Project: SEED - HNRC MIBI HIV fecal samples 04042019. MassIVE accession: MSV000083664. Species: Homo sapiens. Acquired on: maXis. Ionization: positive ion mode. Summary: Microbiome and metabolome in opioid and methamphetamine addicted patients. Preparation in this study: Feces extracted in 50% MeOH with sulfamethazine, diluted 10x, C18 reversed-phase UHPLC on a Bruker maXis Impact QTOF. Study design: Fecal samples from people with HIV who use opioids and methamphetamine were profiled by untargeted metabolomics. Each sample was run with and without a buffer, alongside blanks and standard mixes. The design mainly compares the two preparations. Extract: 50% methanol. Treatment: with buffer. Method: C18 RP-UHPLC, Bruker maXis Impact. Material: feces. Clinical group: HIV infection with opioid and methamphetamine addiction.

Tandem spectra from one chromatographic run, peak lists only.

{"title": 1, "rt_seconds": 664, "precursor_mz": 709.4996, "mz": [641.510, 642.514, 643.520, 707.168, 90.978, 706.588, 707.558, 233.188, 644.590, 707.502, 277.221, 707.611, 706.980], "intensity": [100, 43, 11, 8, 5, 4, 4, 3, 3, 3, 3, 3, 2]}

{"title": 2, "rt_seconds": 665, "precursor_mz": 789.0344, "mz": [789.034, 187.037, 623.555, 188.040, 641.513, 205.048, 785.581, 624.564, 642.517, 785.654, 233.190, 786.554, 787.498], "intensity": [100, 92, 14, 9, 8, 7, 5, 4, 3, 3, 2, 2, 2]}

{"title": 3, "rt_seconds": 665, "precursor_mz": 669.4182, "mz": [669.419, 667.549, 597.351, 311.289], "intensity": [100, 1, 1, 1]}

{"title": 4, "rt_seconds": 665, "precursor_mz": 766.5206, "mz": [766.520, 713.448, 641.512, 764.630, 642.514, 757.468, 763.608, 233.187, 764.503, 167.068, 581.354, 758.473, 311.274, 764.560], "intensity": [100, 4, 4, 4, 3, 2, 2, 2, 2, 1, 1, 1, 1, 1]}

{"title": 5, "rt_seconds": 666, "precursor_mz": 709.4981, "mz": [641.512, 642.517, 707.476, 706.499, 706.612, 707.160, 277.218, 643.522, 276.199, 644.598, 707.570], "intensity": [100, 63, 37, 21, 12, 12, 11, 10, 10, 8, 7]}

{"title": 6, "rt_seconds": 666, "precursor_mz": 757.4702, "mz": [757.470, 641.511, 755.575, 702.512, 701.506], "intensity": [100, 3, 2, 2, 1]}

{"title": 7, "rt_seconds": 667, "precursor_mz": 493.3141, "mz": [493.313, 490.368, 466.414, 399.361, 381.188, 491.376, 142.060, 187.039, 243.120, 467.406, 171.062, 491.340, 111.045, 127.036], "intensity": [100, 2, 2, 1, 1, 1, 1, 1, 1, 1, 1, 1, 1, 1]}

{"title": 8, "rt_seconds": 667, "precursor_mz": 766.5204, "mz": [766.521, 641.509, 763.604, 764.035, 764.581, 642.519, 581.370, 616.503, 758.484, 277.217], "intensity": [100, 7, 4, 3, 3, 2, 2, 2, 2, 2]}

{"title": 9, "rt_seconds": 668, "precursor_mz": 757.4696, "mz": [757.472, 755.605, 615.497, 755.537], "intensity": [100, 4, 3, 3]}

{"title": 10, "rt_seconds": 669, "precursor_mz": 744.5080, "mz": [744.506, 615.500, 581.364, 537.343, 461.337, 277.217, 669.414, 233.189, 741.565, 625.394, 713.436, 742.979, 407.202, 147.081], "intensity": [100, 4, 3, 3, 2, 2, 2, 2, 2, 2, 2, 2, 2, 2]}

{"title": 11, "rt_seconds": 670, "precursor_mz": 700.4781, "mz": [700.478, 641.514, 642.512, 698.461, 698.123, 698.543, 80.949, 355.068, 698.793, 697.533, 698.967, 82.946, 643.521, 616.496], "intensity": [100, 42, 20, 13, 11, 10, 8, 7, 6, 5, 5, 4, 4, 4]}

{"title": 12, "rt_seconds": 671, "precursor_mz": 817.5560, "mz": [817.553, 815.051, 814.549, 815.550, 816.051, 703.527, 233.188, 757.468, 451.228, 669.424], "intensity": [100, 57, 49, 29, 13, 4, 4, 3, 3, 3]}

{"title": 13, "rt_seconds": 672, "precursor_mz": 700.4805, "mz": [700.479, 641.517, 698.454, 698.793, 80.950, 355.071, 642.519, 698.118, 698.978, 359.023, 697.532, 698.531, 697.408, 581.375], "intensity": [100, 17, 9, 7, 5, 5, 5, 5, 4, 4, 4, 3, 3, 3]}

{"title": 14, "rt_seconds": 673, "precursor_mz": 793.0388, "mz": [793.036, 713.435, 790.535, 277.219, 625.391, 641.527, 187.037, 757.467, 670.433, 642.511, 233.193, 714.443, 731.535], "intensity": [100, 12, 10, 9, 8, 6, 6, 5, 5, 5, 5, 4, 4]}

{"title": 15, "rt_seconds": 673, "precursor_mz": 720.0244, "mz": [641.506, 716.455, 277.217, 451.229, 625.397, 713.446, 642.507, 683.515, 321.250, 537.346, 718.473, 463.371], "intensity": [100, 56, 40, 40, 38, 37, 36, 30, 26, 23, 22, 21]}

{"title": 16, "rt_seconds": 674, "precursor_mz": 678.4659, "mz": [678.469, 675.555, 676.559, 325.210, 393.298, 615.494, 587.495, 675.506, 625.387, 675.443], "intensity": [100, 26, 12, 12, 11, 9, 7, 6, 5, 5]}

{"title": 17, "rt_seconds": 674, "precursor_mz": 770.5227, "mz": [770.521, 641.513, 277.220, 767.522, 713.460, 233.188, 669.408, 769.008, 642.521, 193.123, 625.392, 165.091, 768.518, 493.315], "intensity": [100, 10, 10, 6, 5, 5, 5, 5, 4, 4, 4, 3, 3, 3]}

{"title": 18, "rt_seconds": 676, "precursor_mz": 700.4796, "mz": [700.480, 355.070, 698.453, 537.333, 285.015, 577.479, 277.217, 581.365, 641.519, 407.201, 643.524, 327.230, 429.094, 625.393], "intensity": [100, 3, 3, 3, 3, 2, 2, 2, 2, 2, 2, 2, 2, 2]}

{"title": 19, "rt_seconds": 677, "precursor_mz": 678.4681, "mz": [678.469, 581.366, 327.229, 675.555, 625.391, 609.485, 669.413, 233.188, 393.293, 537.328, 287.144, 676.484, 538.354], "intensity": [100, 4, 4, 4, 4, 4, 3, 2, 2, 2, 2, 2, 2]}

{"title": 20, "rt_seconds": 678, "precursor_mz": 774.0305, "mz": [774.029, 771.027, 770.524, 771.528, 407.208, 669.419, 335.221, 304.196, 537.347, 133.086, 714.460, 355.066, 605.490, 609.485], "intensity": [100, 34, 32, 20, 4, 3, 3, 3, 3, 2, 2, 2, 2, 2]}

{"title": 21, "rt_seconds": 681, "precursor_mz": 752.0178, "mz": [752.018, 749.012, 748.506, 749.510, 703.521, 683.502, 750.009, 704.523, 669.410, 583.469, 587.502, 684.501, 277.215, 713.443], "intensity": [100, 28, 27, 27, 14, 13, 7, 7, 7, 5, 5, 5, 5, 5]}

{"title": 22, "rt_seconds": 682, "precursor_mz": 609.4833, "mz": [327.228, 609.484, 328.230], "intensity": [100, 40, 22]}

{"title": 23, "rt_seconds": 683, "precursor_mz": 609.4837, "mz": [327.228, 609.483, 328.231, 329.233], "intensity": [100, 43, 20, 3]}

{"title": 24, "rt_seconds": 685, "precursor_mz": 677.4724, "mz": [327.227, 609.482, 610.486, 328.230, 611.493], "intensity": [100, 85, 43, 25, 9]}

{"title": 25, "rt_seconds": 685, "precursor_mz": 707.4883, "mz": [707.487, 704.485, 704.983, 705.490, 625.393, 581.373, 705.593, 233.194, 165.089, 626.398, 420.257, 187.035, 407.207, 493.321], "intensity": [100, 37, 34, 15, 7, 4, 4, 3, 3, 3, 3, 3, 2, 2]}

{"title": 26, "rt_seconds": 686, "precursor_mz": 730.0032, "mz": [730.003, 726.994, 726.494, 727.497, 728.009, 669.419, 685.437, 609.472, 327.230, 328.387, 727.611, 686.430, 581.370, 727.566], "intensity": [100, 20, 16, 9, 6, 5, 4, 4, 4, 4, 4, 4, 4, 4]}

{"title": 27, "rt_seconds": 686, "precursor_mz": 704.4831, "mz": [704.483, 419.257, 625.390, 277.217, 581.363, 233.191, 355.075, 187.037, 537.339, 669.421, 582.375], "intensity": [100, 21, 19, 19, 17, 17, 16, 14, 8, 8, 6]}

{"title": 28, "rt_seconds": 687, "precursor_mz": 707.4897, "mz": [707.487, 704.487, 704.984, 705.489, 625.392, 581.363, 669.427, 133.085, 277.212, 537.341, 705.604, 420.252, 626.389, 465.366], "intensity": [100, 21, 20, 8, 7, 4, 4, 3, 2, 2, 2, 2, 2, 2]}

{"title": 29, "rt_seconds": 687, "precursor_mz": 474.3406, "mz": [474.340, 208.044, 471.328, 472.332, 210.055, 209.054], "intensity": [100, 13, 5, 4, 4, 3]}

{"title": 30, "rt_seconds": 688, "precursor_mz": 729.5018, "mz": [729.500, 726.496, 727.002, 727.504, 685.437, 187.038, 669.421, 713.432, 610.497, 538.342, 686.439, 727.971, 727.580, 537.339], "intensity": [100, 12, 11, 10, 7, 6, 5, 4, 4, 4, 3, 3, 3, 3]}

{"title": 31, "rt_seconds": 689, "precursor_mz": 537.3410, "mz": [537.340, 282.280, 299.306, 283.283, 281.296, 300.310, 284.289, 309.282, 534.514, 518.491, 425.222], "intensity": [100, 21, 6, 4, 4, 1, 1, 1, 1, 1, 1]}

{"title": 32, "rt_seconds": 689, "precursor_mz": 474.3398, "mz": [474.340, 208.042, 209.050, 471.335, 472.330], "intensity": [100, 15, 10, 8, 4]}

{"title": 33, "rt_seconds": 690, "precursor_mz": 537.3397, "mz": [537.339, 282.280, 299.307, 281.294, 283.282, 156.077, 300.307, 535.333, 215.091, 199.094, 271.202, 287.146, 256.261, 127.038], "intensity": [100, 16, 5, 3, 3, 1, 1, 1, 1, 1, 1, 1, 1, 1]}

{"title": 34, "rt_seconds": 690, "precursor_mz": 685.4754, "mz": [685.473, 617.512, 618.512, 682.970, 682.473, 625.393, 683.474, 581.366, 493.313, 619.513, 538.353], "intensity": [100, 52, 19, 19, 13, 7, 6, 4, 4, 3, 3]}

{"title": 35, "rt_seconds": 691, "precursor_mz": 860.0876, "mz": [860.084, 801.496, 757.483, 277.214, 713.442, 858.102, 669.414, 857.605, 233.185, 714.441, 825.560, 234.189, 133.087, 670.421], "intensity": [100, 3, 3, 3, 2, 2, 2, 2, 1, 1, 1, 1, 1, 1]}

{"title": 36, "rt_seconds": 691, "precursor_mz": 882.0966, "mz": [882.100, 407.203, 845.526, 846.554, 643.525, 801.504, 133.086, 713.442, 277.218, 757.471], "intensity": [100, 4, 4, 3, 3, 3, 3, 3, 3, 3]}

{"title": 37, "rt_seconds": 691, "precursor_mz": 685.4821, "mz": [685.476, 617.509, 618.520, 682.468, 682.971, 683.467, 233.189, 493.319, 619.513, 537.332, 683.419], "intensity": [100, 50, 22, 20, 12, 6, 5, 4, 4, 4, 3]}

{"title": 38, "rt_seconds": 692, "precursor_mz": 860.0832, "mz": [860.084, 451.227, 757.473, 857.600, 277.216, 669.417, 147.080, 802.497, 858.112, 407.202, 801.498, 824.558, 348.217, 713.430], "intensity": [100, 3, 2, 2, 2, 2, 2, 1, 1, 1, 1, 1, 1, 1]}

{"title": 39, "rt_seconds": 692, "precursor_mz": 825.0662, "mz": [825.062, 757.466, 233.192, 277.216, 713.435, 822.587, 822.521, 326.708, 801.496, 147.082, 821.639, 165.090], "intensity": [100, 4, 3, 3, 3, 2, 2, 2, 2, 2, 2, 2]}

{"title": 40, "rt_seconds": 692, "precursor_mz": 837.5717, "mz": [837.570, 757.471, 758.473, 713.438, 835.598, 801.500, 133.088, 233.191, 277.216, 669.413, 495.254, 670.424, 835.094, 625.393], "intensity": [100, 5, 3, 3, 3, 2, 2, 2, 2, 1, 1, 1, 1, 1]}

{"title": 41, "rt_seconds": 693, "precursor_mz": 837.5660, "mz": [837.569, 757.474, 835.595, 669.413, 801.491, 835.086, 713.443, 233.186, 277.219, 451.234, 758.466, 802.488, 834.620, 121.066], "intensity": [100, 4, 3, 3, 3, 3, 2, 2, 2, 2, 2, 1, 1, 1]}

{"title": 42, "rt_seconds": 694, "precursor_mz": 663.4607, "mz": [663.463, 660.462, 660.955, 661.468, 581.367, 133.087, 277.219, 325.212, 535.315, 233.190, 327.222], "intensity": [100, 11, 9, 9, 8, 8, 6, 6, 6, 5, 5]}

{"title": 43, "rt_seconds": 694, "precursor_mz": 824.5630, "mz": [824.564, 757.465, 363.181, 822.582, 801.500], "intensity": [100, 4, 3, 3, 3]}

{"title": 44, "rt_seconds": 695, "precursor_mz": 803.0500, "mz": [803.049, 801.498, 233.191, 277.217, 713.439, 800.571, 757.480, 625.389, 582.369, 407.208, 451.222, 800.076, 669.419, 581.359], "intensity": [100, 36, 4, 4, 3, 2, 2, 2, 2, 2, 2, 2, 2, 1]}

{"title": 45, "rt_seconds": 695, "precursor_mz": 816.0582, "mz": [816.058, 713.443, 625.392, 757.464, 669.418, 714.458, 233.189, 277.215, 813.083, 813.577, 814.094, 451.234, 758.473, 581.366], "intensity": [100, 3, 2, 2, 2, 2, 2, 1, 1, 1, 1, 1, 1, 1]}

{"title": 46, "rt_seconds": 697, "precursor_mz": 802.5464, "mz": [802.550, 801.024, 363.182, 277.220, 669.428, 581.370, 757.477, 800.025], "intensity": [100, 3, 3, 2, 2, 2, 2, 2]}

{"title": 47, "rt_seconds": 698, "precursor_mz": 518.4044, "mz": [518.403, 515.352, 516.394], "intensity": [100, 2, 1]}

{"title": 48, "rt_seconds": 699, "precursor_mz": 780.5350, "mz": [780.536, 713.457, 669.427, 625.395, 757.479, 277.215, 643.519, 581.369, 670.434, 233.189, 407.203, 363.177, 778.063, 778.002], "intensity": [100, 3, 3, 3, 2, 2, 2, 1, 1, 1, 1, 1, 1, 1]}

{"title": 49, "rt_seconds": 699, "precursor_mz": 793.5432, "mz": [793.544, 669.420, 713.442, 581.370, 625.394, 757.470, 670.422, 714.448, 277.214, 233.187, 791.061, 451.228, 791.571, 626.386], "intensity": [100, 4, 4, 3, 2, 2, 2, 2, 2, 1, 1, 1, 1, 1]}

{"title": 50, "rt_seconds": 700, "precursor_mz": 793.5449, "mz": [793.544, 713.446, 669.420, 757.470, 233.192, 714.446, 625.386, 277.215, 407.207, 670.427, 581.371, 791.565, 495.259, 133.087], "intensity": [100, 4, 3, 2, 2, 2, 2, 2, 1, 1, 1, 1, 1, 1]}

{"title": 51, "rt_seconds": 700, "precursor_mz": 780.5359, "mz": [780.536, 713.445, 757.476, 643.522, 233.191, 778.549, 625.389, 407.206, 778.054, 356.067, 777.992, 277.216, 778.488, 644.527], "intensity": [100, 4, 3, 3, 2, 2, 2, 1, 1, 1, 1, 1, 1, 1]}

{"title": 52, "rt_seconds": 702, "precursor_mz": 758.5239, "mz": [758.523, 625.396, 713.441, 233.190, 277.215, 670.425, 495.265, 669.427, 581.366, 756.552, 693.546, 757.007, 363.177, 626.392], "intensity": [100, 3, 3, 2, 2, 2, 2, 2, 2, 1, 1, 1, 1, 1]}

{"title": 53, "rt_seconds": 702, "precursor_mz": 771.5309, "mz": [771.531, 669.417, 625.393, 713.443, 581.364, 670.417, 643.529, 757.462, 233.192, 769.544, 626.391, 165.092, 769.048, 407.204], "intensity": [100, 4, 4, 3, 2, 2, 2, 2, 1, 1, 1, 1, 1, 1]}

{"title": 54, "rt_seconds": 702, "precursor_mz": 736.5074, "mz": [736.509, 733.565, 351.208, 669.425, 732.555, 233.191, 353.220, 734.566, 493.315, 625.396, 714.440], "intensity": [100, 13, 7, 7, 6, 4, 4, 4, 4, 4, 2]}

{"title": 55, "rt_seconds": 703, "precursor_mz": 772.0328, "mz": [772.033, 669.419, 625.393, 277.218, 713.447, 581.370, 670.419, 643.532, 714.449, 407.205, 626.392, 233.192, 451.233, 757.470], "intensity": [100, 3, 3, 2, 2, 2, 1, 1, 1, 1, 1, 1, 1, 1]}

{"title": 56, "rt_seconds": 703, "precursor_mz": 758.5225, "mz": [758.521, 581.360, 669.416, 713.446, 233.189, 277.215, 407.210, 670.424, 757.008, 756.550, 537.342, 625.394, 756.603, 133.086], "intensity": [100, 2, 2, 2, 2, 2, 2, 1, 1, 1, 1, 1, 1, 1]}

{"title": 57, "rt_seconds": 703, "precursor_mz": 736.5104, "mz": [736.510, 733.565, 669.420, 732.560, 734.567, 351.211, 352.220, 625.389, 581.377, 714.443, 670.430, 734.034, 626.399, 669.536], "intensity": [100, 9, 5, 4, 4, 3, 3, 3, 3, 2, 2, 2, 2, 2]}

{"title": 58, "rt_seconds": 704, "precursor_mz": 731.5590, "mz": [731.558, 351.214, 352.217, 625.400, 669.417, 581.366, 277.219, 626.396, 729.402, 353.218, 728.578, 133.087, 670.413, 537.356], "intensity": [100, 47, 10, 8, 8, 5, 4, 3, 3, 3, 3, 3, 2, 2]}

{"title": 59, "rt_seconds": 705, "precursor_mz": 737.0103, "mz": [737.011, 669.423, 713.445, 625.392, 733.566, 581.358, 233.195, 626.394, 277.215, 670.429, 735.502, 734.556, 407.203, 225.133], "intensity": [100, 6, 4, 3, 3, 2, 2, 2, 2, 2, 2, 2, 1, 1]}

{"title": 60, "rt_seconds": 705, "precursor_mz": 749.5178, "mz": [749.517, 669.417, 625.391, 233.192, 581.368, 277.221, 713.436, 747.544, 670.420, 317.210, 133.089, 746.739, 626.395, 451.231], "intensity": [100, 5, 4, 2, 2, 2, 1, 1, 1, 1, 1, 1, 1, 1]}
